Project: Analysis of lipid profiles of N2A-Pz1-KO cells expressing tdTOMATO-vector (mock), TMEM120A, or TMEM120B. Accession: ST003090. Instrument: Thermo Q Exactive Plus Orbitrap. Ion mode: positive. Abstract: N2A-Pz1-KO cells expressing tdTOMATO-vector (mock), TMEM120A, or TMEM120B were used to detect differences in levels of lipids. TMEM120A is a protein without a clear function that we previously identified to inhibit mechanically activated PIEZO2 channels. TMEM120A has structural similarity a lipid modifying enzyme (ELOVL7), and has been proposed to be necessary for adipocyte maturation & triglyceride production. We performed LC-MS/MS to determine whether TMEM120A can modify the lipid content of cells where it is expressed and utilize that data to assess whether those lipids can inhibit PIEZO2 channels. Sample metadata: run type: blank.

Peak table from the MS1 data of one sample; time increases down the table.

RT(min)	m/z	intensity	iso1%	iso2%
15.41	597.0143	5.7e4	-	-
15.41	408.3097	1.6e4	-	-
15.41	644.4937	1.3e4	-	-
15.42	682.7429	3.6e4	50	-
15.42	826.7120	2.0e4	-	-
15.42	668.6912	1.9e4	-	-
15.42	522.4424	1.5e4	-	-
15.42	503.4135	1.3e4	-	-
15.42	567.9143	3.6e4	-	-
15.42	666.7122	1.9e4	-	-
15.42	441.2826	1.4e4	-	-
15.43	509.5035	5.1e4	45	-
15.43	374.3260	1.9e4	-	-
15.43	628.4987	1.7e4	-	-
15.43	315.2525	1.5e4	-	-
15.43	768.7429	1.5e4	-	-
15.43	532.3477	1.4e4	-	-
15.43	486.4512	1.3e4	-	-
15.43	818.3580	1.3e4	-	-
15.44	668.7273	2.0e4	-	-
15.44	508.5086	1.6e4	-	-
15.44	442.3369	1.6e4	-	-
15.44	582.9368	1.5e4	-	-
15.44	400.3497	1.5e4	-	-
15.44	380.2223	1.5e4	-	-
15.45	633.6537	2.4e4	-	-
15.45	694.7057	2.2e4	-	-
15.45	451.4867	2.2e4	-	-
15.45	647.6695	1.6e4	-	-
15.46	468.5134	2.2e4	-	-
15.46	517.4295	1.6e4	-	-
15.46	311.2940	1.5e4	-	-
15.46	692.7270	1.4e4	-	-
15.47	572.5392	1.6e4	-	-
15.48	840.7276	1.8e4	-	-
15.48	465.5024	1.5e4	-	-
15.49	561.5963	3.2e4	42	-
15.49	567.9125	3.2e4	-	-
15.49	514.3371	1.9e4	-	-
15.49	651.0059	3.8e4	-	-
15.49	650.6802	2.7e4	-	-
15.49	307.0626	1.3e4	-	-
15.50	751.6420	2.1e4	-	-
15.50	578.6226	2.1e4	-	-
15.50	748.7897	1.7e4	-	-
15.50	508.0037	1.6e4	-	-
15.50	305.2511	1.6e4	-	-
15.50	680.7275	1.5e4	-	-
15.50	762.8051	1.4e4	-	-
15.50	413.2166	1.4e4	-	-
15.50	451.9084	1.4e4	-	-
15.51	678.7116	2.6e4	-	-
15.51	494.5653	1.7e4	-	-
15.51	370.2947	1.6e4	-	-
15.52	496.5082	3.5e4	-	-
15.52	479.4818	2.6e4	-	-
15.52	752.7481	2.2e4	-	-
15.52	533.5653	2.1e4	-	-
15.53	600.5555	4.5e4	37	-
15.53	664.6956	4.3e4	42	-
15.53	750.6385	3.3e4	-	-
15.53	465.2955	1.6e4	-	-
15.54	698.6649	3.1e4	-	-
15.54	708.7217	2.5e4	-	-
15.55	550.9108	4.2e4	-	-
15.55	383.3301	3.1e4	-	-
15.55	344.2272	2.1e4	-	-
15.55	392.2272	1.6e4	-	-
15.55	358.2406	1.4e4	-	-
15.55	504.9303	4.0e4	-	-
15.55	302.1958	1.4e4	-	-
15.56	665.4592	1.8e4	-	-
15.56	311.2940	1.4e4	-	-
15.57	501.3741	4.1e4	-	-
15.57	523.5276	2.4e4	-	-
15.57	311.3133	1.5e4	-	-
15.58	505.4973	2.1e4	-	-
15.58	565.9462	1.8e4	-	-
15.58	483.4081	1.5e4	-	-
15.58	734.7739	1.4e4	-	-
15.58	329.2466	1.4e4	-	-
15.59	390.3208	1.4e4	-	-
15.61	522.5241	5.7e4	-	-
15.61	726.6598	2.5e4	-	-
15.61	615.5749	1.4e4	-	-
15.61	409.3824	1.4e4	-	-
15.61	842.7068	1.3e4	-	-
15.62	548.5391	4.0e4	36	-
15.62	358.2583	1.4e4	-	-
15.62	738.6597	1.3e4	-	-
15.62	626.9695	4.4e4	-	-
15.62	589.6276	2.3e4	-	-
15.62	392.2637	1.5e4	-	-
15.63	493.4974	2.1e4	-	-
15.63	612.5918	2.1e4	-	-
15.63	710.7741	1.5e4	-	-
15.64	567.9152	3.7e4	-	-
15.64	727.6633	1.5e4	-	-
15.65	622.9745	4.9e4	-	-
15.65	613.6249	1.5e4	-	-
15.65	369.3835	1.4e4	-	-
15.66	510.5239	2.5e4	-	-
15.66	724.7897	2.5e4	62	-
15.66	712.6802	1.7e4	-	-
15.66	595.6575	1.4e4	-	-
15.66	908.2566	1.3e4	-	-
15.68	594.6542	3.4e4	-	-
15.68	580.6387	1.9e4	-	-
15.68	722.7374	1.8e4	-	-
15.68	358.2583	1.4e4	-	-
15.68	956.6751	1.4e4	-	-
15.68	393.8386	1.4e4	-	-
15.69	536.5396	4.5e4	-	-
15.69	626.6075	2.2e4	-	-
15.69	448.2325	1.4e4	-	-
15.69	724.7535	1.3e4	-	-
15.70	764.6751	2.0e4	-	-
15.70	738.7689	1.5e4	-	-
15.70	661.6848	1.4e4	-	-
15.71	531.8887	4.5e4	-	-
15.71	519.5132	2.1e4	-	-
15.71	316.2478	1.7e4	-	-
15.71	574.5551	1.6e4	-	-
15.71	414.3574	1.5e4	-	-
15.71	348.2740	1.4e4	-	-
15.71	533.9204	1.4e4	-	-
15.72	554.9676	2.6e4	-	-
15.72	752.6752	2.3e4	52	-
15.72	684.3953	1.8e4	-	-
15.72	536.0350	1.5e4	-	-
15.72	537.5438	1.4e4	-	-
15.73	567.9138	3.6e4	-	-
15.73	790.6907	1.7e4	-	-
15.74	370.3311	1.9e4	-	-
15.74	476.3216	1.5e4	-	-
15.74	398.3736	1.5e4	-	-
15.74	626.0479	1.3e4	-	-
15.74	562.5550	1.9e4	-	-
15.74	721.4768	1.8e4	-	-
15.74	501.5001	1.7e4	-	-
15.74	505.3561	1.5e4	-	-
15.74	585.9524	1.4e4	-	-
15.74	505.8892	1.3e4	-	-
15.75	433.3351	4.3e4	-	-
15.75	464.3483	2.8e4	-	-
15.75	479.5181	2.7e4	-	-
15.75	316.2841	1.5e4	-	-
15.76	675.7006	1.6e4	-	-
15.76	647.6691	1.4e4	-	-
15.77	736.7532	2.1e4	-	-
15.77	734.6320	2.1e4	-	-
15.78	628.5868	2.7e4	-	-
15.79	496.5447	3.5e4	38	-
15.79	607.9576	2.9e4	-	-
15.79	824.7695	1.7e4	-	-
15.79	726.6961	1.7e4	-	-
15.79	449.0197	1.5e4	-	-
15.80	470.4065	1.9e4	-	-
15.80	640.6230	1.8e4	-	-
15.80	871.7416	1.5e4	-	-
15.80	790.8369	1.4e4	-	-
15.80	545.4606	1.4e4	-	-
15.81	507.5131	4.1e4	48	-
15.81	778.6910	2.5e4	-	-
15.81	692.7270	2.0e4	52	-
15.81	372.1655	1.3e4	-	-
15.81	810.7538	1.5e4	-	-
15.81	707.7461	1.5e4	-	-
15.82	524.5398	5.2e4	41	-
15.82	529.4942	2.0e4	-	-
15.82	737.7566	1.4e4	-	-
15.83	741.6788	5.6e4	-	-
15.83	433.3348	3.9e4	-	-
15.83	780.7794	1.6e4	-	-
15.83	745.6307	1.4e4	-	-
15.83	512.4669	1.4e4	-	-
15.83	615.8870	1.3e4	-	-
15.84	533.5289	4.3e4	-	-
15.84	567.9150	4.0e4	-	-
15.84	706.7428	2.5e4	-	-
15.84	870.7383	2.5e4	-	-
15.85	766.6911	4.7e4	60	-
15.85	555.5104	2.9e4	-	-
15.86	603.6432	2.2e4	-	-
15.86	360.3619	1.4e4	-	-
15.86	435.0404	1.3e4	-	-
15.87	565.9907	3.0e4	-	-
15.87	478.4463	1.9e4	-	-
15.87	333.3340	1.5e4	-	-
15.87	742.6820	1.4e4	-	-
15.87	358.2406	1.4e4	-	-
15.87	433.3351	4.9e4	-	-
15.87	575.6119	1.8e4	-	-
15.87	804.7069	1.8e4	-	-
15.87	578.5867	1.4e4	-	-
15.88	364.3415	1.5e4	-	-
15.88	343.2949	1.4e4	-	-
15.89	362.8990	1.5e4	-	-
15.90	576.5708	4.7e4	-	-
15.90	413.2165	1.4e4	-	-
